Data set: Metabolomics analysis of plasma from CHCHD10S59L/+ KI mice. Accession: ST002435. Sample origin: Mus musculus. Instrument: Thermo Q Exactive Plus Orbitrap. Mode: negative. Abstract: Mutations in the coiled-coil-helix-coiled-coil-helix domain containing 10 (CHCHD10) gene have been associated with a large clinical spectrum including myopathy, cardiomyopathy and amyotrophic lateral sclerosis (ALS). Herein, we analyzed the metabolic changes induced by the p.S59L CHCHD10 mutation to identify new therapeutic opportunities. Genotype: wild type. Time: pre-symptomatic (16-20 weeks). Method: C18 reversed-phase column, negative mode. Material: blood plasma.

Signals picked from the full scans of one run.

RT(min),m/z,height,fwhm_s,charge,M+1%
12.18,451.230,1.6e5,3,1,23
12.19,241.181,2.4e5,4,-,-
12.19,325.239,2.1e5,3,1,25
12.19,323.185,1.5e5,4,-,-
12.20,255.197,7.7e5,5,1,18
12.20,379.211,2.6e5,3,1,24
12.20,580.327,5.1e5,9,-,-
12.20,309.208,6.1e5,4,1,21
12.20,301.239,4.8e5,6,1,21
12.20,201.113,2.3e5,6,-,-
12.20,582.343,2.3e5,5,-,-
12.20,483.363,1.8e5,28,-,-
12.21,369.227,1.3e5,5,-,-
12.21,415.271,4.3e5,4,1,27
12.21,365.141,1.8e5,33,-,-
12.22,325.200,1.9e5,3,-,-
12.24,417.229,4.4e5,3,1,25
12.26,342.265,4.4e5,3,1,26
12.26,313.203,1.7e5,3,-,-
12.27,387.115,1.3e5,11,-,-
12.28,117.918,8.3e5,3,-,-
12.28,102.956,7.0e5,84,-,-
12.28,485.328,3.4e5,3,1,32
12.28,118.926,3.3e5,10,-,-
12.28,171.102,2.6e5,15,-,-
12.29,192.928,5.4e5,164,-,-
12.29,321.209,1.5e5,7,-,-
12.30,117.918,9.0e5,5,-,-
12.30,100.925,2.9e5,129,-,-
12.30,256.192,2.5e5,3,-,-
12.30,293.213,1.5e5,5,-,-
12.30,229.181,4.2e5,4,1,18
12.30,249.032,2.1e5,11,-,-
12.31,145.050,3.6e5,32,-,-
12.32,92.928,1.7e5,105,-,-
12.32,232.915,1.5e5,77,-,-
12.32,114.989,1.8e5,4,-,-
12.32,329.198,1.5e5,6,1,25
12.32,393.227,2.3e5,3,1,27
12.33,357.229,7.7e5,3,1,19
12.33,379.211,2.8e5,3,-,-
12.34,301.239,5.1e5,3,1,15
12.35,117.924,2.9e5,14,-,-
12.36,90.932,3.5e5,24,-,-
12.36,215.165,2.4e5,11,-,-
12.37,383.242,5.3e5,3,1,20
12.37,512.269,2.5e5,6,-,-
12.37,255.197,3.1e5,6,-,-
12.37,451.230,1.6e5,3,1,23
12.37,457.333,1.3e5,3,1,37
12.38,393.250,4.6e5,3,1,25
12.39,241.181,5.4e5,3,1,18
12.39,342.265,3.5e5,3,1,22
12.40,344.281,3.9e5,4,1,22
12.40,270.216,2.2e5,5,-,-
12.40,378.166,2.7e5,25,-,-
12.40,381.169,1.8e5,3,1,28
12.40,114.989,1.8e5,8,-,-
12.41,375.177,4.1e5,3,1,17
12.41,313.182,3.7e5,3,1,25
12.41,513.137,2.2e5,24,1,28
12.41,443.164,1.8e5,3,1,25
12.41,146.923,1.6e5,91,-,-
12.41,445.150,4.4e5,28,-,-
12.41,337.200,1.7e5,7,-,-
12.42,310.239,2.3e5,3,1,26
12.42,417.229,1.7e5,2,-,-
12.42,439.133,1.5e5,20,-,-
12.42,257.213,2.8e5,3,-,-
12.42,581.124,1.4e5,9,-,-
12.43,117.918,8.9e5,1,-,-
12.43,323.223,2.3e5,3,1,22
12.44,311.180,1.9e5,21,-,-
12.45,291.161,5.3e5,5,-,-
12.45,309.102,1.8e5,13,-,-
12.46,250.145,9.0e5,3,1,13
12.46,117.918,8.8e5,3,-,-
12.46,267.197,2.3e5,5,-,-
12.49,339.216,4.3e5,6,-,-
12.49,312.255,1.4e5,4,-,-
12.49,283.192,1.4e5,3,-,-
12.49,393.227,8.7e5,3,1,23
12.49,461.214,3.0e5,3,1,26
12.49,483.306,2.1e5,3,1,29
12.49,455.318,1.3e5,3,1,31
12.49,117.918,9.0e5,3,-,-
12.49,369.228,1.6e5,3,1,24
12.50,146.960,6.1e5,15,-,-
12.50,223.110,1.6e5,8,-,-
12.51,407.204,1.7e5,7,-,-
12.51,241.145,1.3e5,4,-,-
12.54,582.273,5.8e5,7,1,33
12.54,650.260,2.0e5,6,-,-
12.54,287.223,1.4e5,7,-,-
12.54,199.170,1.5e5,4,-,-
12.55,243.160,2.2e5,3,-,-
12.55,516.292,1.6e5,7,-,-
12.55,443.302,2.4e5,8,1,27
12.55,281.213,1.7e5,3,-,-
12.56,363.216,5.0e5,4,1,20
12.56,431.203,1.8e5,4,-,-
12.56,330.900,1.8e5,100,-,-
12.57,297.208,3.6e5,3,1,19
12.57,294.216,3.0e5,8,-,-
12.57,361.200,1.9e5,7,-,-
12.58,279.128,2.5e5,19,-,-
12.58,385.260,8.3e5,4,1,25
12.58,407.242,2.0e5,3,-,-
12.60,355.250,2.1e5,5,-,-
12.62,373.224,1.8e5,3,-,-
12.62,115.907,1.5e5,7,-,-
12.62,429.188,1.3e5,2,-,-
12.62,238.092,1.3e5,10,-,-
12.62,529.282,2.8e5,3,1,35
12.62,170.943,1.2e5,29,-,-
12.63,117.918,8.7e5,1,-,-
12.63,114.989,2.0e5,12,-,-
12.63,337.200,1.5e5,2,-,-
12.63,146.960,6.0e5,13,-,-
12.63,104.953,2.7e5,176,-,-
12.64,146.923,1.5e5,7,-,-
12.65,396.892,4.3e5,131,-,-
12.65,304.084,3.1e5,11,1,20
12.65,513.273,1.9e5,9,-,-
12.65,442.895,1.4e5,14,-,-
12.66,512.269,6.9e5,9,-,-
12.66,498.290,1.6e5,6,1,28
12.66,315.197,1.4e5,2,-,-
12.67,311.185,2.8e5,3,1,24
12.67,260.917,2.7e5,128,-,-
12.67,255.197,2.1e5,5,-,-
12.68,315.254,3.3e5,4,1,24
12.68,119.034,3.1e5,86,-,-
12.68,333.205,2.8e5,3,-,-
12.68,580.257,1.3e5,8,1,34
12.68,272.232,2.0e5,3,-,-
12.69,469.365,1.6e5,3,1,32
12.70,305.189,2.7e5,3,-,-
12.71,394.976,1.3e5,5,-,-
12.72,379.922,1.7e5,16,-,-
12.73,508.877,3.1e5,87,-,-
12.73,389.193,1.4e5,3,-,-
12.74,321.205,3.9e5,3,1,24
12.75,269.213,9.1e5,3,1,16
12.75,315.057,6.2e5,3,1,18
12.75,337.200,1.6e5,3,-,-
12.76,319.228,4.6e5,3,1,28
12.77,100.925,3.1e5,34,-,-
12.77,255.197,3.6e5,3,1,20
12.78,339.216,2.0e5,3,-,-
12.78,229.181,2.0e5,16,-,-
12.79,305.189,3.8e5,3,-,-
12.79,373.177,2.5e5,3,1,20
12.79,194.924,2.2e5,144,-,-
12.79,459.274,2.1e5,2,1,27
12.79,307.186,1.4e5,3,-,-
12.80,391.286,5.5e5,3,1,29
12.80,437.291,2.0e5,3,-,-
12.80,311.202,1.8e5,3,1,27
12.80,146.923,1.5e5,13,-,-
12.81,512.300,1.7e5,6,-,-
12.81,281.143,4.5e5,11,-,-
12.82,407.242,1.9e5,3,1,31
12.82,115.932,1.5e5,3,-,-
12.82,385.260,7.3e5,3,1,22
12.82,114.933,6.1e5,13,-,-
12.82,90.932,3.8e5,119,-,-
12.82,115.907,2.3e5,3,-,-
12.82,112.972,1.7e5,3,-,-
12.82,471.333,1.4e5,4,1,26
12.84,455.317,3.3e5,5,-,-
12.85,464.879,1.7e5,34,-,-
12.86,315.254,1.4e5,7,-,-
12.87,297.244,6.9e5,5,1,21
12.87,380.109,1.8e5,3,1,25
12.87,365.231,1.7e5,4,-,-
12.87,146.960,6.0e5,10,-,-
12.87,332.115,2.2e5,7,-,-
12.87,397.112,1.6e5,2,1,24
12.88,314.234,2.0e5,3,1,23
12.88,264.161,1.3e5,10,-,-
12.88,296.232,1.9e5,5,-,-
12.89,283.228,3.5e5,6,-,-
12.90,295.228,8.5e5,5,-,-
12.90,363.216,1.4e5,5,-,-
12.90,299.096,3.4e5,3,1,17
12.90,533.091,1.5e5,3,-,-
12.90,285.244,5.7e5,4,1,19
12.91,475.307,2.2e5,3,1,38
12.92,271.228,4.4e5,4,1,20
12.92,429.302,2.0e5,3,-,-
12.92,185.118,1.7e5,17,-,-
12.93,269.213,6.1e5,3,1,18
12.94,586.316,1.6e5,3,1,33
12.95,421.189,8.9e5,27,-,-
12.95,399.276,4.6e5,3,1,33
12.95,146.923,1.3e5,1,-,-
12.95,557.163,1.7e5,21,-,-
12.95,300.903,1.5e5,65,-,-
12.95,421.258,1.3e5,3,-,-
12.97,279.164,2.3e5,24,-,-
12.97,146.923,1.3e5,11,-,-
12.98,489.176,3.1e5,25,-,-
12.98,355.207,1.6e5,14,-,-
12.98,385.260,3.5e5,3,1,18
12.99,114.989,2.2e5,25,-,-
12.99,100.932,1.9e5,20,-,-
12.99,269.086,1.7e5,8,-,-
13.00,321.148,4.8e5,12,-,-
13.01,422.192,1.8e5,25,-,-
13.01,545.277,1.5e5,6,-,-
13.01,355.197,3.3e5,24,-,-
13.02,146.960,5.6e5,8,-,-
13.02,336.856,1.7e5,40,-,-
13.03,100.925,3.4e5,8,-,-
13.05,115.932,2.7e5,4,-,-
13.05,112.997,1.7e5,7,-,-
13.06,325.200,2.6e5,3,1,18
13.07,284.224,3.4e5,3,1,21
13.07,606.304,1.3e5,7,-,-
13.08,538.316,5.3e5,9,-,-
13.09,100.932,1.9e5,7,-,-
13.09,368.890,1.6e5,99,-,-
13.09,323.154,1.4e5,11,-,-
13.09,335.221,7.5e5,3,1,17
13.09,97.930,1.6e5,38,-,-
13.10,146.960,6.0e5,6,-,-
13.10,403.208,2.8e5,3,-,-
13.11,421.281,1.5e5,2,-,-
13.11,186.113,1.3e5,16,-,-
13.11,297.244,6.8e5,11,1,21
13.11,539.319,1.5e5,7,-,-
13.12,131.943,8.2e5,49,-,-
13.13,328.904,4.4e5,135,-,-
13.14,644.852,1.9e5,42,-,-
13.14,322.887,1.4e5,17,-,-
13.14,299.260,8.8e5,10,-,-
13.14,114.933,7.8e5,25,-,-
13.15,398.887,2.0e5,61,-,-
13.16,298.239,1.3e5,3,-,-
13.16,632.319,2.6e5,6,1,34
13.17,421.258,4.2e5,3,1,24
13.17,489.245,1.4e5,3,1,35
13.17,146.923,1.3e5,2,-,-
13.17,243.197,3.7e5,18,-,-
13.17,114.989,2.1e5,14,-,-
13.18,337.200,4.0e5,2,1,14
13.18,283.228,1.4e5,7,-,-
13.18,131.943,8.3e5,2,-,-
13.18,146.923,1.3e5,2,-,-
13.19,112.972,1.5e5,6,-,-
13.19,588.332,1.3e5,5,-,-
13.19,246.887,2.1e5,49,-,-
13.19,193.090,2.1e5,10,-,-
13.19,300.263,2.1e5,10,-,-
13.20,367.247,1.9e5,10,-,-
13.22,526.316,1.8e5,7,-,-
13.22,476.279,1.4e5,3,-,-
13.22,252.904,1.2e5,14,-,-
13.23,333.221,6.2e5,7,1,23
13.23,530.285,1.7e5,4,-,-
13.23,413.292,4.9e5,4,1,29
13.23,401.208,1.9e5,3,1,30
13.24,465.215,4.5e5,20,-,-
13.24,97.930,1.7e5,3,-,-
13.24,435.273,1.4e5,4,-,-
13.24,533.202,1.4e5,21,-,-
13.25,407.281,8.4e5,3,1,22
13.25,457.333,1.9e5,2,1,39
13.25,249.150,1.8e5,3,-,-
13.25,475.268,1.4e5,3,-,-
13.25,342.172,6.9e5,2,1,20
13.25,443.350,3.6e5,3,1,25
13.26,274.886,1.5e5,43,-,-
13.26,399.222,1.4e5,17,-,-
13.26,295.228,1.4e5,3,-,-
13.26,321.175,1.4e5,16,-,-
13.26,458.863,1.3e5,3,-,-
13.27,401.255,1.6e5,3,1,33
13.29,325.170,1.6e5,10,-,-
13.30,712.406,2.5e5,5,-,-
13.30,358.260,1.5e5,3,1,26
13.30,115.907,2.9e5,3,-,-
13.30,351.203,2.1e5,3,1,24
13.31,114.933,7.4e5,3,-,-
13.31,112.972,1.5e5,5,-,-
13.31,136.891,1.3e5,14,-,-
13.32,145.050,5.9e5,5,1,10
13.32,115.932,2.9e5,2,-,-
13.32,112.996,1.5e5,2,-,-
13.32,313.112,1.3e5,3,-,-
13.32,612.332,4.3e5,7,1,40
13.32,509.241,1.8e5,20,-,-
13.33,209.085,1.5e5,11,-,-
13.33,443.302,1.3e5,3,-,-
13.36,437.291,8.2e5,2,1,27
13.36,415.271,5.3e5,3,1,31
13.36,656.319,1.8e5,5,-,-
13.36,568.363,1.5e5,8,-,-
13.36,588.332,9.1e5,7,1,36
13.36,700.307,8.6e5,7,1,38
13.36,768.294,3.9e5,8,1,28
13.36,115.907,3.5e5,3,-,-
13.36,836.282,2.0e5,7,1,32
13.36,762.278,1.9e5,3,-,-
13.36,112.972,1.7e5,3,-,-
13.36,309.244,1.7e5,3,-,-
13.37,504.310,2.0e5,7,-,-
13.37,650.278,1.4e5,7,-,-
13.37,694.290,2.0e5,7,-,-
13.38,634.325,1.5e5,6,-,-
13.38,636.262,1.6e5,6,-,-
13.39,100.932,2.3e5,19,-,-
13.39,554.303,1.9e5,6,-,-
13.39,442.257,3.1e5,23,-,-
13.39,542.337,2.3e5,5,-,-
13.39,127.112,1.4e5,4,-,-
13.40,100.925,4.1e5,26,-,-
13.40,387.157,3.1e5,3,-,-
13.40,268.869,2.0e5,56,-,-
13.41,609.322,2.1e5,7,1,28
13.42,283.228,1.8e5,5,-,-
13.43,498.291,3.3e5,7,1,26
13.44,102.956,6.3e5,13,-,-
13.44,349.237,2.3e5,3,-,-
13.45,327.255,8.6e5,3,1,23
13.45,339.216,6.7e5,3,1,22
13.45,545.276,2.0e5,3,1,45
13.46,423.276,2.9e5,3,1,33
13.46,497.274,3.0e5,3,-,-
13.46,407.203,2.4e5,4,1,23
13.46,452.279,1.6e5,3,1,38
13.47,565.262,1.5e5,2,-,-
13.47,407.282,1.4e5,4,-,-
13.47,421.297,6.3e5,3,1,28
13.49,146.960,5.6e5,6,-,-
13.49,100.932,2.5e5,7,-,-
13.49,279.128,2.0e5,7,-,-
13.49,323.107,1.9e5,4,-,-
13.50,114.933,7.7e5,10,-,-
13.50,485.280,5.5e5,20,-,-
13.50,413.292,2.4e5,3,1,29
13.50,184.915,4.7e5,151,-,-
13.50,337.239,1.8e5,3,1,33
13.51,114.989,2.1e5,21,-,-
13.52,529.305,2.7e5,16,-,-
13.52,421.227,3.8e5,21,-,-
13.52,342.873,2.5e5,14,-,-
13.52,486.283,1.7e5,18,-,-
13.52,297.244,2.8e5,4,-,-
13.52,415.271,1.4e5,4,-,-
13.52,399.312,1.3e5,4,-,-
13.53,299.260,2.7e5,3,1,19
13.53,287.223,1.9e5,3,-,-
13.53,415.226,1.6e5,38,-,-
13.55,718.857,2.1e5,13,-,-
13.55,451.307,2.8e5,3,1,35
13.55,331.250,1.6e5,3,-,-
13.56,656.380,2.3e5,5,-,-
13.56,786.844,1.5e5,7,-,-
13.56,712.840,1.4e5,12,-,-
13.56,281.143,2.0e5,10,-,-
13.56,112.972,1.2e5,3,-,-
13.57,283.228,2.3e5,3,-,-
13.58,323.260,2.9e5,3,1,23
13.58,257.213,2.7e5,24,-,-
13.60,573.332,1.3e5,9,-,-
13.60,608.356,4.7e5,7,1,39
13.60,133.923,2.1e5,7,-,-
13.60,379.235,2.1e5,20,1,29
13.60,530.303,4.6e5,9,-,-
13.60,481.314,1.6e5,7,-,-
13.61,626.278,4.0e5,7,-,-
13.61,61.987,2.9e5,42,-,-
13.61,100.932,2.5e5,7,-,-
13.61,313.275,1.9e5,3,-,-
13.62,613.265,1.8e5,7,1,26
13.62,806.265,2.4e5,7,-,-
13.62,532.299,1.9e5,6,-,-
13.62,671.399,1.7e5,5,-,-
13.62,813.286,1.7e5,7,-,-
13.62,627.281,1.5e5,8,1,25
13.62,680.250,1.4e5,8,-,-
13.64,480.310,7.9e5,7,-,-
13.64,670.290,5.2e5,7,-,-
13.64,670.395,4.2e5,6,-,-
13.64,612.262,3.9e5,7,-,-
13.64,131.034,2.2e5,16,-,-
13.64,694.265,1.9e5,5,-,-
13.64,738.278,3.8e5,7,1,32
13.64,594.342,3.5e5,10,1,36
13.64,531.306,1.7e5,6,-,-
13.64,529.282,8.1e5,7,1,39
13.65,173.926,4.9e5,26,-,-
13.65,812.282,4.0e5,8,-,-
13.65,598.291,2.0e5,7,-,-
13.65,342.265,2.0e5,3,1,22
13.65,671.294,1.6e5,6,1,35
13.65,666.278,1.3e5,5,-,-
13.66,478.294,1.3e5,3,-,-
